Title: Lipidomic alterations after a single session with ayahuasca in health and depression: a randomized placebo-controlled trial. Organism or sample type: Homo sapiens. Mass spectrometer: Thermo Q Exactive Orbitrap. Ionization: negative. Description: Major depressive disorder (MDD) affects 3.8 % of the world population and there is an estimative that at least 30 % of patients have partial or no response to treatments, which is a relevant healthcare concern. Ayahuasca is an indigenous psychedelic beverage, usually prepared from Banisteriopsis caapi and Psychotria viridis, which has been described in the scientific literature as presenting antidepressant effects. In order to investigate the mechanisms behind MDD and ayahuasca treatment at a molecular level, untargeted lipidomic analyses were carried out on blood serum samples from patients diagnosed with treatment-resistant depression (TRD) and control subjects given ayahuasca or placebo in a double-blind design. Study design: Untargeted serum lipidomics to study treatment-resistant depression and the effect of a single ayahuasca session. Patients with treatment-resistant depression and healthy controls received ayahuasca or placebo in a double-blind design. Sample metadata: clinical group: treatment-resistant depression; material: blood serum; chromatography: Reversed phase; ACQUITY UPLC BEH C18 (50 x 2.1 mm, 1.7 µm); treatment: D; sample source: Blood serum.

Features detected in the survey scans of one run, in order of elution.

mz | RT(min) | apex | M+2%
225.113 | 9.13 | 1.7e5 | -
271.228 | 9.13 | 1.6e5 | -
112.982 | 9.13 | 1.3e5 | -
112.001 | 9.13 | 1.3e5 | -
593.515 | 9.13 | 1.2e5 | -
283.192 | 9.15 | 1.5e5 | -
327.145 | 9.15 | 1.2e5 | -
642.264 | 9.16 | 1.6e5 | -
301.011 | 9.17 | 1.4e5 | -
567.225 | 9.17 | 1.3e5 | -
271.191 | 9.17 | 1.1e5 | -
547.296 | 9.18 | 4.2e5 | -
466.282 | 9.18 | 3.6e5 | -
465.048 | 9.18 | 3.1e5 | -
460.330 | 9.18 | 1.9e5 | -
434.861 | 9.18 | 1.6e5 | -
345.228 | 9.18 | 1.0e5 | -
231.087 | 9.18 | 9.4e4 | -
339.327 | 9.19 | 3.9e5 | -
217.014 | 9.19 | 3.8e5 | -
203.030 | 9.19 | 1.7e5 | -
562.287 | 9.19 | 1.5e5 | -
508.481 | 9.19 | 1.4e5 | -
155.108 | 9.19 | 1.1e5 | -
369.301 | 9.21 | 1.7e5 | -
816.575 | 9.21 | 1.5e5 | -
446.261 | 9.21 | 1.4e5 | -
461.240 | 9.21 | 1.3e5 | -
187.134 | 9.21 | 1.3e5 | -
291.008 | 9.21 | 1.2e5 | -
279.039 | 9.21 | 1.1e5 | -
117.056 | 9.21 | 1.1e5 | -
141.054 | 9.22 | 9.8e4 | -
202.997 | 9.23 | 2.0e5 | -
209.969 | 9.23 | 2.0e5 | -
684.597 | 9.23 | 1.9e5 | -
445.268 | 9.23 | 1.8e5 | -
203.983 | 9.23 | 1.7e5 | -
173.082 | 9.23 | 1.5e5 | -
486.310 | 9.23 | 1.3e5 | -
364.889 | 9.23 | 1.1e5 | -
579.535 | 9.24 | 1.8e5 | -
869.610 | 9.24 | 1.4e5 | -
660.346 | 9.24 | 1.4e5 | -
173.118 | 9.24 | 1.4e5 | -
301.078 | 9.24 | 1.3e5 | -
946.579 | 9.24 | 1.3e5 | -
224.024 | 9.24 | 1.2e5 | -
863.565 | 9.25 | 2.4e5 | -
788.601 | 9.25 | 1.8e5 | -
328.959 | 9.25 | 1.4e5 | -
156.005 | 9.25 | 1.1e5 | -
227.092 | 9.25 | 1.1e5 | -
168.020 | 9.27 | 2.0e5 | -
391.306 | 9.27 | 1.9e5 | -
125.097 | 9.27 | 1.6e5 | -
269.013 | 9.27 | 1.4e5 | -
283.155 | 9.27 | 9.8e4 | -
465.034 | 9.28 | 2.3e5 | -
132.868 | 9.28 | 2.0e5 | -
361.012 | 9.28 | 1.9e5 | -
123.902 | 9.28 | 1.5e5 | -
259.119 | 9.28 | 1.5e5 | -
241.181 | 9.28 | 1.3e5 | -
126.987 | 9.28 | 1.3e5 | -
378.059 | 9.28 | 1.2e5 | -
586.334 | 9.29 | 2.4e5 | -
893.611 | 9.29 | 1.8e5 | -
640.571 | 9.29 | 1.7e5 | -
229.144 | 9.29 | 1.5e5 | -
169.017 | 9.29 | 1.0e5 | -
642.543 | 9.30 | 1.7e5 | -
156.998 | 9.30 | 1.7e5 | -
241.145 | 9.30 | 1.5e5 | -
162.020 | 9.30 | 1.5e5 | -
357.192 | 9.30 | 1.4e5 | -
415.198 | 9.30 | 1.4e5 | -
213.015 | 9.30 | 1.3e5 | -
428.915 | 9.30 | 1.2e5 | -
203.030 | 9.31 | 2.4e5 | -
146.969 | 9.31 | 1.3e5 | -
639.568 | 9.32 | 4.0e5 | -
442.980 | 9.32 | 1.5e5 | -
802.265 | 9.32 | 1.3e5 | -
294.179 | 9.32 | 1.3e5 | -
482.298 | 9.32 | 1.3e5 | -
512.328 | 9.32 | 1.3e5 | -
225.113 | 9.32 | 1.2e5 | -
692.339 | 9.32 | 1.1e5 | -
330.947 | 9.32 | 1.1e5 | -
603.306 | 9.34 | 1.8e5 | -
437.277 | 9.34 | 1.5e5 | -
408.870 | 9.34 | 1.3e5 | -
333.155 | 9.34 | 1.3e5 | -
116.454 | 9.34 | 8.7e4 | -
445.243 | 9.35 | 1.3e5 | -
270.252 | 9.35 | 1.2e5 | -
356.965 | 9.36 | 1.7e5 | -
867.587 | 9.36 | 1.5e5 | -
517.280 | 9.36 | 1.5e5 | -
301.981 | 9.36 | 1.4e5 | -
492.247 | 9.36 | 1.3e5 | -
421.291 | 9.36 | 1.0e5 | -
465.043 | 9.37 | 2.4e5 | -
178.095 | 9.37 | 2.0e5 | -
216.917 | 9.37 | 1.7e5 | -
140.972 | 9.37 | 1.5e5 | -
194.928 | 9.37 | 1.3e5 | -
192.139 | 9.37 | 1.0e5 | -
301.011 | 9.37 | 8.5e4 | -
403.233 | 9.39 | 1.5e5 | -
216.920 | 9.39 | 1.4e5 | -
361.187 | 9.39 | 1.4e5 | -
317.197 | 9.39 | 1.1e5 | -
433.317 | 9.40 | 1.8e5 | -
441.018 | 9.40 | 1.7e5 | -
687.309 | 9.40 | 1.5e5 | -
268.902 | 9.40 | 1.4e5 | -
568.353 | 9.40 | 1.3e5 | -
126.905 | 9.40 | 1.3e5 | -
651.246 | 9.40 | 1.1e5 | -
748.331 | 9.40 | 1.0e5 | -
405.213 | 9.40 | 9.5e4 | -
640.266 | 9.41 | 2.4e5 | -
280.974 | 9.41 | 1.8e5 | -
243.160 | 9.41 | 1.6e5 | -
259.155 | 9.41 | 1.4e5 | -
303.145 | 9.41 | 1.3e5 | -
642.264 | 9.41 | 1.1e5 | -
267.233 | 9.41 | 9.8e4 | -
547.296 | 9.42 | 1.5e5 | -
269.013 | 9.42 | 1.5e5 | -
369.301 | 9.42 | 1.4e5 | -
298.247 | 9.42 | 1.2e5 | -
479.375 | 9.42 | 1.2e5 | -
387.330 | 9.42 | 1.2e5 | -
276.943 | 9.42 | 1.1e5 | -
660.346 | 9.43 | 1.9e5 | -
854.592 | 9.43 | 1.8e5 | -
776.615 | 9.43 | 1.8e5 | -
465.569 | 9.43 | 1.6e5 | -
526.332 | 9.43 | 1.3e5 | -
173.045 | 9.43 | 1.3e5 | -
173.118 | 9.43 | 1.3e5 | -
336.952 | 9.43 | 1.3e5 | -
496.340 | 9.43 | 1.2e5 | -
473.384 | 9.45 | 3.8e5 | -
497.316 | 9.45 | 3.0e5 | -
141.011 | 9.45 | 2.3e5 | -
141.062 | 9.45 | 1.3e5 | -
743.294 | 9.45 | 1.1e5 | -
765.341 | 9.45 | 1.0e5 | -
517.280 | 9.45 | 9.9e4 | -
203.983 | 9.46 | 1.7e5 | -
217.018 | 9.46 | 1.6e5 | -
217.013 | 9.47 | 3.6e5 | -
134.865 | 9.47 | 1.3e5 | -
461.240 | 9.47 | 1.2e5 | -
454.291 | 9.47 | 1.1e5 | -
298.157 | 9.48 | 1.7e5 | -
345.228 | 9.48 | 8.9e4 | -
314.915 | 9.48 | 8.9e4 | -
393.171 | 9.48 | 8.8e4 | -
437.276 | 9.49 | 1.4e5 | -
357.192 | 9.49 | 1.4e5 | -
257.240 | 9.49 | 1.3e5 | -
548.259 | 9.49 | 9.5e4 | -
157.051 | 9.51 | 1.4e5 | -
479.305 | 9.51 | 1.2e5 | -
459.261 | 9.51 | 1.1e5 | -
371.170 | 9.51 | 8.4e4 | -
217.013 | 9.52 | 3.0e5 | -
141.023 | 9.52 | 2.4e5 | -
217.088 | 9.52 | 2.0e5 | -
637.306 | 9.52 | 1.8e5 | -
113.061 | 9.52 | 1.5e5 | -
890.591 | 9.52 | 1.4e5 | -
418.914 | 9.52 | 1.0e5 | -
325.239 | 9.52 | 1.0e5 | -
403.234 | 9.52 | 1.0e5 | -
293.891 | 9.52 | 9.7e4 | -
253.144 | 9.52 | 9.6e4 | -
169.929 | 9.53 | 3.6e5 | -
892.607 | 9.53 | 3.4e5 | -
227.129 | 9.53 | 1.4e5 | -
100.934 | 9.53 | 1.3e5 | -
692.338 | 9.53 | 1.3e5 | -
229.108 | 9.53 | 1.3e5 | -
623.563 | 9.53 | 1.1e5 | -
173.082 | 9.53 | 1.1e5 | -
593.319 | 9.53 | 1.0e5 | -
301.129 | 9.53 | 1.0e5 | -
870.623 | 9.54 | 3.5e5 | -
331.176 | 9.54 | 1.4e5 | -
586.333 | 9.54 | 1.3e5 | -
311.902 | 9.54 | 1.1e5 | -
289.129 | 9.54 | 1.1e5 | -
471.291 | 9.56 | 2.1e5 | -
169.017 | 9.56 | 9.7e4 | -
112.982 | 9.56 | 8.9e4 | -
173.045 | 9.56 | 8.3e4 | -
431.229 | 9.57 | 1.3e5 | -
122.033 | 9.57 | 1.2e5 | -
222.000 | 9.57 | 9.9e4 | -
465.569 | 9.57 | 9.1e4 | -
285.207 | 9.58 | 1.1e5 | -
537.389 | 9.59 | 1.5e5 | -
535.386 | 9.59 | 1.4e5 | -
155.108 | 9.59 | 1.3e5 | -
345.228 | 9.59 | 1.1e5 | -
419.229 | 9.59 | 1.1e5 | -
224.023 | 9.59 | 1.0e5 | -
711.305 | 9.59 | 8.8e4 | -
217.014 | 9.60 | 3.6e5 | -
127.040 | 9.60 | 1.6e5 | -
428.915 | 9.60 | 1.4e5 | -
159.103 | 9.60 | 1.3e5 | -
558.302 | 9.60 | 1.3e5 | -
433.208 | 9.60 | 1.1e5 | -
182.989 | 9.60 | 1.0e5 | -
227.165 | 9.62 | 1.7e5 | -
399.202 | 9.62 | 1.1e5 | -
336.952 | 9.62 | 9.0e4 | -
174.992 | 9.63 | 2.0e5 | -
418.913 | 9.63 | 1.4e5 | -
248.080 | 9.63 | 1.3e5 | -
283.192 | 9.63 | 1.2e5 | -
204.026 | 9.63 | 1.2e5 | -
168.030 | 9.63 | 1.1e5 | -
134.865 | 9.63 | 1.1e5 | -
271.192 | 9.63 | 9.5e4 | -
126.905 | 9.64 | 1.4e5 | -
299.186 | 9.64 | 1.2e5 | -
579.535 | 9.64 | 1.2e5 | -
698.329 | 9.64 | 1.1e5 | -
215.165 | 9.64 | 1.0e5 | -
512.328 | 9.65 | 8.0e4 | -
509.358 | 9.66 | 4.1e5 | -
234.158 | 9.66 | 2.0e5 | -
226.145 | 9.66 | 1.4e5 | -
403.197 | 9.68 | 1.4e5 | -
209.004 | 9.68 | 1.3e5 | -
197.963 | 9.68 | 1.2e5 | -
217.086 | 9.69 | 1.5e5 | -
389.182 | 9.69 | 1.3e5 | -
361.224 | 9.69 | 1.1e5 | -
162.020 | 9.69 | 1.1e5 | -
830.591 | 9.69 | 8.8e4 | -
118.041 | 9.69 | 8.1e4 | -
225.113 | 9.70 | 1.6e5 | -
778.588 | 9.70 | 1.0e5 | -
126.987 | 9.70 | 1.0e5 | -
303.145 | 9.70 | 9.0e4 | -
289.129 | 9.70 | 8.4e4 | -
465.575 | 9.70 | 8.1e4 | -
301.011 | 9.71 | 1.5e5 | -
213.016 | 9.71 | 1.3e5 | -
515.281 | 9.71 | 1.3e5 | -
173.118 | 9.71 | 1.3e5 | -
686.569 | 9.71 | 1.2e5 | -
311.902 | 9.71 | 1.1e5 | -
453.395 | 9.71 | 1.0e5 | -
408.870 | 9.71 | 1.0e5 | -
217.014 | 9.72 | 3.7e5 | -
171.020 | 9.72 | 1.4e5 | -
148.970 | 9.72 | 1.2e5 | -
268.902 | 9.72 | 1.2e5 | -
122.033 | 9.72 | 1.1e5 | -
614.985 | 9.72 | 8.9e4 | -
141.011 | 9.74 | 2.2e5 | -
537.390 | 9.74 | 1.7e5 | -
360.017 | 9.74 | 1.7e5 | -
379.252 | 9.74 | 1.3e5 | -
173.046 | 9.74 | 1.2e5 | -
245.997 | 9.74 | 1.2e5 | -
412.950 | 9.74 | 1.1e5 | -
403.234 | 9.74 | 1.1e5 | -
156.005 | 9.74 | 1.0e5 | -
333.156 | 9.74 | 9.8e4 | -
869.609 | 9.74 | 9.2e4 | -
327.254 | 9.75 | 1.4e5 | -
666.318 | 9.75 | 1.4e5 | -
301.981 | 9.75 | 1.2e5 | -
510.918 | 9.75 | 1.1e5 | -
461.240 | 9.75 | 9.8e4 | -
278.001 | 9.75 | 9.1e4 | -
291.008 | 9.76 | 1.3e5 | -
317.197 | 9.76 | 1.1e5 | -
248.080 | 9.76 | 1.1e5 | -
169.017 | 9.76 | 1.1e5 | -
305.160 | 9.76 | 8.9e4 | -
192.139 | 9.76 | 8.4e4 | -
341.196 | 9.77 | 1.3e5 | -
562.289 | 9.77 | 1.2e5 | -
331.176 | 9.77 | 1.2e5 | -
221.067 | 9.77 | 9.1e4 | -
189.979 | 9.77 | 9.1e4 | -
509.316 | 9.77 | 9.0e4 | -
217.090 | 9.79 | 1.5e5 | -
112.002 | 9.79 | 1.3e5 | -
229.045 | 9.79 | 1.2e5 | -
407.265 | 9.79 | 1.1e5 | -
298.247 | 9.79 | 9.7e4 | -
347.171 | 9.79 | 8.7e4 | -
353.343 | 9.80 | 2.2e5 | -
186.114 | 9.80 | 1.4e5 | -
314.915 | 9.80 | 1.2e5 | -
445.244 | 9.80 | 1.1e5 | -
419.229 | 9.80 | 9.7e4 | -
429.250 | 9.80 | 9.2e4 | -
219.999 | 9.81 | 1.0e5 | -
287.150 | 9.81 | 8.3e4 | -
235.954 | 9.82 | 2.7e5 | -
158.989 | 9.82 | 1.1e5 | -
149.009 | 9.82 | 1.0e5 | -
287.187 | 9.82 | 1.0e5 | -
226.145 | 9.82 | 9.7e4 | -
231.087 | 9.83 | 1.3e5 | -
187.134 | 9.83 | 1.0e5 | -
408.870 | 9.83 | 9.7e4 | -
249.150 | 9.83 | 9.3e4 | -
313.931 | 9.85 | 2.8e5 | -
442.980 | 9.85 | 1.7e5 | -
221.999 | 9.85 | 9.4e4 | -
472.917 | 9.85 | 8.0e4 | -
276.931 | 9.86 | 1.3e5 | -
127.076 | 9.86 | 1.0e5 | -
550.529 | 9.87 | 1.9e5 | -
194.928 | 9.87 | 1.4e5 | -
743.296 | 9.87 | 1.3e5 | -
255.124 | 9.87 | 1.2e5 | -
893.610 | 9.87 | 1.1e5 | -
123.902 | 9.87 | 1.1e5 | -
227.092 | 9.87 | 1.0e5 | -
463.328 | 9.87 | 9.9e4 | -
330.947 | 9.87 | 8.6e4 | -
630.343 | 9.87 | 8.1e4 | -
216.994 | 9.88 | 3.2e5 | -
203.983 | 9.88 | 1.6e5 | -
333.156 | 9.88 | 1.4e5 | -
748.332 | 9.88 | 1.3e5 | -
471.292 | 9.88 | 1.2e5 | -
474.854 | 9.88 | 1.2e5 | -
178.124 | 9.88 | 1.1e5 | -
165.041 | 9.88 | 1.1e5 | -
459.261 | 9.88 | 1.0e5 | -
363.042 | 9.88 | 9.1e4 | -
141.022 | 9.89 | 2.3e5 | -
619.567 | 9.89 | 1.1e5 | -
401.182 | 9.89 | 1.0e5 | -
768.315 | 9.91 | 1.4e5 | -
131.071 | 9.91 | 1.4e5 | -
531.284 | 9.91 | 1.4e5 | -
285.271 | 9.91 | 1.2e5 | -
315.927 | 9.91 | 1.2e5 | -
457.999 | 9.91 | 9.8e4 | -
200.174 | 9.92 | 1.5e5 | -
568.353 | 9.92 | 1.4e5 | -
268.901 | 9.92 | 1.3e5 | -
475.255 | 9.92 | 1.2e5 | -
137.027 | 9.93 | 4.3e5 | -
671.296 | 9.93 | 4.0e5 | -
621.300 | 9.93 | 2.8e5 | -
637.306 | 9.93 | 1.9e5 | -
369.301 | 9.93 | 1.7e5 | -
285.207 | 9.93 | 1.7e5 | -
437.276 | 9.93 | 1.7e5 | -
371.208 | 9.93 | 1.6e5 | -
354.014 | 9.93 | 1.4e5 | -
411.348 | 9.94 | 9.8e4 | -
202.997 | 9.95 | 2.0e5 | -
558.302 | 9.95 | 1.8e5 | -
217.014 | 9.97 | 3.1e5 | -
209.969 | 9.97 | 1.9e5 | -
248.080 | 9.97 | 1.7e5 | -
688.310 | 9.97 | 1.3e5 | -
141.092 | 9.97 | 1.1e5 | -
178.095 | 9.98 | 1.3e5 | -
155.108 | 9.99 | 1.2e5 | -
303.145 | 9.99 | 1.2e5 | -
173.082 | 9.99 | 1.1e5 | -
264.946 | 9.99 | 1.1e5 | -
391.316 | 9.99 | 8.9e4 | -
216.993 | 10.00 | 4.0e5 | -
698.329 | 10.00 | 2.7e5 | -
769.317 | 10.00 | 1.6e5 | -
412.951 | 10.00 | 1.5e5 | -
169.017 | 10.00 | 1.4e5 | -
583.381 | 10.02 | 2.8e5 | -
141.011 | 10.02 | 2.4e5 | -
364.889 | 10.02 | 1.7e5 | -
149.009 | 10.02 | 1.6e5 | -
173.045 | 10.02 | 1.2e5 | -
677.608 | 10.02 | 1.2e5 | -
475.254 | 10.02 | 1.2e5 | -
249.150 | 10.02 | 8.7e4 | -
653.584 | 10.03 | 2.7e5 | -
141.024 | 10.03 | 2.3e5 | -
283.192 | 10.03 | 1.7e5 | -
826.560 | 10.03 | 1.4e5 | -
